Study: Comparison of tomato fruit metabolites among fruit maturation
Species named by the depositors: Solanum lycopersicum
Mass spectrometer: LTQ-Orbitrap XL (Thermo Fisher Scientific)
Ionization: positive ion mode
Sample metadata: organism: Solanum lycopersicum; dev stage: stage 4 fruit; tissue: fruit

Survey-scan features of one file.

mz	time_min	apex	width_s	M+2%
273.053	28.09	5.4e4	19	-
195.088	28.11	1.9e5	17	-
303.086	28.11	1.6e5	20	-
358.066	28.11	7.7e4	19	-
273.047	28.11	4.6e4	14	-
273.039	28.11	4.4e4	15	-
273.101	28.11	3.4e4	12	-
273.104	28.11	3.4e4	17	-
598.056	28.14	2.2e5	14	-
153.018	28.14	1.7e5	15	-
147.044	28.14	1.3e5	15	-
357.028	28.14	8.2e4	15	-
371.993	28.14	5.6e4	22	-
341.051	28.16	5.7e4	17	-
343.039	28.16	3.4e4	17	-
273.082	28.19	1.9e5	22	-
273.071	28.19	1.7e5	16	-
273.092	28.19	5.8e4	17	-
273.088	28.21	9.9e4	17	-
273.106	28.21	4.7e4	14	-
273.044	28.21	4.3e4	12	-
602.311	28.24	2.1e5	11	-
273.064	28.24	9.3e4	15	-
1124.681	28.24	4.9e4	229	-
377.097	28.24	3.6e4	19	-
235.184	28.26	7.5e4	11	-
597.160	28.32	1.5e5	11	-
586.249	28.34	6.6e4	13	-
195.088	28.43	2.2e5	66	-
1086.606	28.52	1.0e5	11	25
1069.579	28.52	8.2e4	11	-
596.328	28.55	1.6e5	13	-
214.180	28.58	1.0e5	31	-
235.175	28.61	3.8e4	15	-
680.198	28.81	9.2e4	19	-
371.316	28.81	4.6e4	937	-
235.176	28.84	3.7e4	23	-
303.086	28.87	2.2e5	16	-
427.378	29.00	3.4e4	582	-
641.249	29.07	3.6e4	16	-
982.486	29.20	1.9e5	12	15
623.239	29.23	3.6e4	14	-
235.186	29.40	3.6e4	8	-
586.249	29.46	4.2e4	14	-
158.003	29.56	1.6e5	1912	-
884.412	29.56	4.2e4	13	-
362.217	29.56	3.7e4	350	-
1009.522	29.56	3.4e4	12	-
195.088	29.59	2.2e5	18	-
1026.548	29.59	3.4e4	12	-
226.180	29.63	2.7e5	14	-
235.175	29.72	3.5e4	45	-
602.310	30.02	5.9e4	12	-
970.690	30.08	8.0e4	12	-
776.954	30.08	3.8e4	16	-
956.685	30.12	1.3e5	16	-
956.435	30.12	1.1e5	16	-
765.550	30.12	1.0e5	14	-
970.941	30.12	7.4e4	12	-
956.184	30.12	6.1e4	16	-
765.149	30.12	4.9e4	16	-
981.697	30.12	4.6e4	12	-
777.154	30.12	4.1e4	18	-
834.577	30.15	1.6e5	14	-
1042.719	30.15	1.2e5	14	-
765.750	30.15	9.8e4	14	-
1042.468	30.15	9.2e4	14	-
833.975	30.15	8.2e4	14	-
957.186	30.15	7.4e4	14	-
776.754	30.15	4.5e4	18	-
743.133	30.15	4.4e4	10	-
834.376	30.18	1.6e5	14	-
834.176	30.18	1.5e5	14	-
765.349	30.18	1.2e5	16	-
834.777	30.18	8.8e4	16	-
765.950	30.18	6.3e4	14	-
1042.218	30.18	4.5e4	16	-
928.164	30.18	4.0e4	12	-
928.415	30.22	4.8e4	16	-
809.165	30.41	3.4e4	16	-
1048.481	30.45	5.3e4	10	-
808.965	30.45	5.0e4	12	-
808.765	30.45	4.8e4	16	-
808.564	30.45	4.8e4	12	-
1010.704	30.48	4.4e4	18	-
1010.454	30.48	4.0e4	18	-
857.324	30.48	3.6e4	12	-
235.185	30.58	5.2e4	20	-
235.187	30.58	3.7e4	12	-
223.064	30.61	3.5e4	267	-
884.412	30.74	5.8e4	12	-
970.413	30.81	5.4e4	12	-
173.154	31.01	9.9e4	26	-
266.233	31.04	1.6e5	26	-
256.082	31.04	4.0e4	1255	-
698.388	31.04	3.6e4	10	-
294.264	31.08	6.2e4	28	-
886.428	31.43	1.0e5	16	13
1134.481	31.54	6.2e4	13	24
1106.968	31.59	1.1e5	14	-
875.192	31.59	9.0e4	14	-
1104.228	31.59	5.2e4	20	-
882.181	31.59	5.1e4	18	-
881.980	31.59	3.4e4	9	-
121.555	31.62	3.1e5	14	-
121.416	31.62	2.3e5	14	-
1456.646	31.62	2.0e5	14	-
874.791	31.62	1.1e5	10	-
882.581	31.62	1.0e5	14	-
874.991	31.62	9.7e4	15	-
885.775	31.62	8.3e4	11	-
882.782	31.62	8.2e4	6	-
189.738	31.62	7.3e4	17	-
882.381	31.62	6.6e4	18	-
874.390	31.62	6.2e4	14	-
604.326	31.62	6.0e4	6	-
886.175	31.62	6.0e4	9	-
198.833	31.62	5.9e4	11	-
541.281	31.62	5.7e4	23	-
879.384	31.62	5.5e4	15	-
1099.728	31.62	5.3e4	6	-
1093.542	31.62	5.2e4	12	-
812.420	31.62	5.0e4	14	-
189.732	31.62	4.6e4	15	-
1102.974	31.62	4.6e4	20	-
189.743	31.62	4.0e4	12	-
578.172	31.62	4.0e4	5	-
578.153	31.62	3.9e4	12	-
1100.984	31.62	3.9e4	12	-
1089.733	31.62	3.9e4	14	-
198.830	31.62	3.9e4	14	-
879.184	31.62	3.7e4	17	-
1093.945	31.62	3.6e4	6	-
189.747	31.62	3.5e4	11	-
327.373	31.62	3.4e4	6	-
121.582	31.64	1.1e5	14	-
1093.526	31.64	7.1e4	12	-
1098.977	31.64	6.9e4	10	-
327.364	31.64	6.9e4	6	-
874.591	31.64	6.7e4	15	-
189.735	31.64	4.9e4	23	-
879.584	31.64	4.0e4	17	-
1088.733	31.64	3.6e4	17	-
1093.688	31.64	3.4e4	8	-
578.204	31.64	3.4e4	13	-
578.180	31.64	3.4e4	9	-
578.216	31.64	3.4e4	8	-
834.407	31.67	8.6e4	106	-
885.374	31.67	8.4e4	6	-
1103.977	31.67	5.7e4	14	-
1093.358	31.67	4.7e4	11	-
1093.608	31.67	3.7e4	8	-
1104.728	31.67	3.4e4	17	-
1106.466	31.69	1.0e5	15	-
1106.215	31.69	9.0e4	12	-
885.575	31.69	8.0e4	14	-
1099.228	31.69	6.3e4	12	-
327.368	31.69	6.1e4	11	-
885.174	31.69	6.1e4	15	-
885.976	31.69	5.1e4	18	-
1102.473	31.69	4.6e4	18	-
882.981	31.69	3.6e4	15	-
382.029	31.72	7.2e4	2270	-
1135.763	31.72	7.2e4	12	-
879.784	31.72	5.7e4	14	-
1103.224	31.72	4.6e4	18	-
1093.693	31.72	3.6e4	7	-
818.412	31.74	2.4e5	1571	-
1135.513	31.74	4.1e4	15	-
198.836	31.74	3.8e4	21	-
1136.265	31.77	4.4e4	17	-
811.919	31.79	1.0e5	1570	-
137.096	31.79	3.4e4	1068	-
819.916	31.79	3.4e4	45	-
886.428	31.82	4.9e4	12	-
722.359	31.82	4.7e4	21	-
811.418	31.84	3.1e5	2784	-
886.396	31.90	4.9e4	13	-
1476.656	31.92	6.7e4	11	-
123.083	31.92	4.2e4	11	-
1475.654	31.92	3.7e4	13	-
970.413	31.95	1.0e5	11	-
123.055	31.95	5.2e4	11	-
1475.987	31.95	4.9e4	13	-
123.027	31.95	3.8e4	11	-
818.914	31.98	2.0e5	1735	-
1476.321	31.98	6.0e4	14	-
886.195	31.98	4.9e4	14	-
885.995	31.98	4.0e4	11	-
956.936	31.98	3.3e4	8	-
534.937	32.03	3.9e4	18	-
289.237	32.06	6.8e4	15	-
271.227	32.06	5.1e4	15	-
972.429	32.20	4.4e4	12	-
535.271	32.20	3.5e4	39	-
834.909	32.23	5.6e4	353	-
235.175	32.23	3.8e4	32	-
931.429	32.53	7.6e4	14	-
931.229	32.53	3.8e4	18	-
1164.035	32.56	1.4e5	14	-
